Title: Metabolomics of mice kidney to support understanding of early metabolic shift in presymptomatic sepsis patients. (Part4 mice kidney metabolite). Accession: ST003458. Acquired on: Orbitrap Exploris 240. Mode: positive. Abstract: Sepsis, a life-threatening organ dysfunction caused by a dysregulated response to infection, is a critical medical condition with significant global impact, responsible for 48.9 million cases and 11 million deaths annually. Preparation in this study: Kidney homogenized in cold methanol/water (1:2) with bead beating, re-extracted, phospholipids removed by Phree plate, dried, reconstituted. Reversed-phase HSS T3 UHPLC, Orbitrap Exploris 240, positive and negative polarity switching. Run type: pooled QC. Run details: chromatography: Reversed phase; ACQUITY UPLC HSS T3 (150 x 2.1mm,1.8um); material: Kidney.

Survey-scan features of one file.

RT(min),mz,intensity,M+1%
7.30,867.458,8.2e5,-
7.30,842.452,8.1e5,-
7.30,651.353,7.9e5,-
7.30,651.603,6.7e5,-
7.30,867.517,6.2e5,-
7.30,737.591,6.1e5,-
7.30,701.877,5.5e5,52
7.30,819.101,4.9e5,223
7.30,702.046,4.8e5,-
7.30,684.942,4.7e5,-
7.30,860.795,4.5e5,-
7.30,756.745,4.5e5,90
7.30,819.044,3.9e5,145
7.30,756.913,3.7e5,-
7.30,867.806,3.6e5,-
7.30,799.266,3.5e5,-
7.30,775.253,2.9e5,-
7.30,798.766,2.9e5,177
7.30,774.991,2.9e5,-
7.30,778.093,2.5e5,-
7.31,776.464,8.5e5,-
7.31,819.601,7.7e5,-
7.31,737.492,7.6e5,-
7.31,860.460,7.1e5,-
7.31,819.156,6.4e5,130
7.31,867.340,6.2e5,-
7.31,819.657,6.2e5,-
7.31,921.610,5.8e5,-
7.31,867.577,5.7e5,-
7.31,822.263,5.6e5,-
7.31,867.282,4.9e5,-
7.31,867.224,4.4e5,-
7.31,921.488,4.4e5,-
7.31,776.569,4.4e5,-
7.31,737.339,4.3e5,-
7.31,820.545,3.5e5,-
7.31,195.138,3.2e5,-
7.32,227.125,1.9e6,-
7.32,101.096,1.6e6,-
7.32,172.133,1.6e6,-
7.32,737.642,7.8e5,-
7.32,155.107,7.4e5,-
7.32,185.116,6.3e5,-
7.32,83.085,5.5e5,-
7.32,173.117,4.6e5,-
7.32,820.489,3.6e5,-
7.32,868.634,3.6e5,-
7.33,380.252,1.6e6,-
7.33,195.099,5.6e5,-
7.33,213.160,4.6e5,-
7.35,129.091,7.8e5,-
7.35,723.676,3.7e5,-
7.36,651.702,1.2e6,-
7.36,198.149,1.2e6,-
7.36,703.481,1.1e6,-
7.36,791.165,1.1e6,-
7.36,791.291,9.2e5,-
7.36,791.414,7.8e5,-
7.36,703.592,7.1e5,-
7.36,703.370,6.3e5,94
7.36,791.665,4.2e5,-
7.37,89.071,1.3e6,-
7.37,544.317,1.2e6,-
7.37,792.418,1.1e6,-
7.37,713.277,8.3e5,-
7.37,713.176,6.9e5,-
7.37,790.452,6.9e5,-
7.37,713.377,6.6e5,-
7.37,177.127,6.3e5,-
7.37,854.480,6.3e5,-
7.37,776.518,6.1e5,71
7.37,713.075,5.8e5,-
7.37,768.071,5.6e5,-
7.37,792.751,4.2e5,-
7.37,186.149,3.8e5,-
7.37,745.613,3.5e5,-
7.37,854.817,3.2e5,-
7.39,792.306,9.5e5,-
7.39,792.194,8.6e5,108
7.39,758.300,8.0e5,-
7.39,891.343,6.7e5,-
7.39,842.447,6.6e5,-
7.39,758.200,6.3e5,-
7.39,201.149,6.0e5,-
7.39,891.467,5.6e5,-
7.39,165.127,5.3e5,-
7.39,764.399,4.4e5,-
7.40,265.070,2.0e6,-
7.40,225.043,2.0e6,-
7.40,222.146,1.3e6,-
7.40,183.138,1.1e6,-
7.40,95.085,9.9e5,-
7.40,868.463,8.0e5,-
7.40,758.402,7.9e5,-
7.40,207.159,7.9e5,-
7.40,151.096,4.3e5,-
7.40,817.872,3.6e5,-
7.40,758.703,2.8e5,-
7.40,736.592,2.6e5,-
7.40,239.149,2.3e5,-
